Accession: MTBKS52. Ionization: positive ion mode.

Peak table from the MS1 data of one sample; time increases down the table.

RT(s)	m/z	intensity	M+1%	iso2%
573	158.003	3.1e1	-	-
573	184.989	1.3e1	-	-
573	159.968	1.5e1	-	-
574	111.988	2.3e1	-	-
574	143.967	1.7e1	-	-
574	111.525	1.4e1	-	-
575	130.011	2.1e1	-	-
576	113.968	6.2e1	-	-
576	139.988	2.3e1	-	-
577	141.966	4.1e1	-	-
578	293.202	1.9e1	-	-
579	171.997	1.2e1	-	-
579	130.969	4.1e1	-	-
579	186.954	3.9e1	-	-
579	115.972	1.6e1	-	-
579	112.963	1.3e1	-	-
579	140.994	1.1e1	-	-
580	141.960	3.6e1	-	-
581	139.987	2.2e1	-	-
581	111.989	1.4e1	-	-
581	171.991	1.2e1	-	-
582	110.023	2.7e1	-	-
582	111.526	1.2e1	-	-
584	130.006	2.4e1	-	-
585	275.186	2.6e1	-	-
585	293.199	1.5e1	-	-
586	115.969	1.5e1	-	-
587	182.974	2.0e1	-	-
588	100.512	2.3e1	-	-
589	113.021	1.6e1	-	-
589	143.965	1.5e1	-	-
590	141.961	4.2e1	-	-
592	139.992	2.0e1	-	-
592	183.079	5.7e1	-	-
594	130.012	2.0e1	-	-
594	130.969	3.7e1	-	-
595	183.077	5.5e1	-	-
595	110.019	3.2e1	-	-
596	111.986	1.7e1	-	-
596	117.961	1.2e1	-	-
597	184.983	1.9e1	-	-
598	139.990	3.4e1	-	-
598	387.170	1.7e1	-	-
598	113.015	1.4e1	-	-
598	171.992	1.3e1	-	-
599	158.003	3.4e1	-	-
599	115.970	1.8e1	-	-
600	154.990	1.2e1	-	-
601	460.245	7.1e1	-	-
601	111.986	2.0e1	-	-
602	100.513	2.6e1	-	-
602	115.965	1.9e1	-	-
603	130.969	3.8e1	-	-
604	460.236	7.3e1	31	-
604	128.953	3.3e1	-	-
604	130.011	1.8e1	-	-
604	143.960	1.7e1	-	-
605	113.017	1.2e1	-	-
606	415.191	4.6e1	-	-
606	100.515	2.1e1	-	-
607	111.524	1.7e1	-	-
609	140.998	1.3e1	-	-
609	102.022	1.1e1	-	-
609	318.283	2.7e1	-	-
609	335.204	1.3e1	-	-
610	143.957	1.8e1	-	-
611	111.989	1.3e1	-	-
611	332.258	1.1e1	-	-
612	128.952	2.7e1	-	-
612	117.961	1.3e1	-	-
612	338.227	5.1e1	-	-
612	191.176	3.9e1	-	-
613	346.273	7.4e1	-	-
613	404.317	5.7e1	-	-
614	731.227	7.2e1	-	-
614	660.311	6.3e1	-	-
614	368.127	5.4e1	30	-
614	135.117	5.1e1	16	-
614	733.236	2.4e1	-	-
615	498.279	5.1e1	-	-
615	705.276	4.7e1	-	-
615	367.630	3.9e1	-	-
615	677.314	6.3e1	-	-
615	515.289	3.8e1	37	-
615	702.280	2.7e1	-	-
615	366.626	2.1e1	-	-
615	262.210	2.0e1	-	-
616	662.317	1.1e1	-	-
616	368.626	1.9e1	-	-
617	704.263	3.2e1	-	-
617	141.958	3.0e1	-	-
617	1375.612	1.2e1	-	-
618	355.267	2.1e1	-	-
618	111.521	2.0e1	-	-
618	706.793	1.8e1	-	-
618	706.276	2.9e1	-	-
619	151.098	2.1e1	-	-
620	154.988	2.7e1	-	-
620	100.513	2.1e1	-	-
621	569.195	2.2e1	32	-
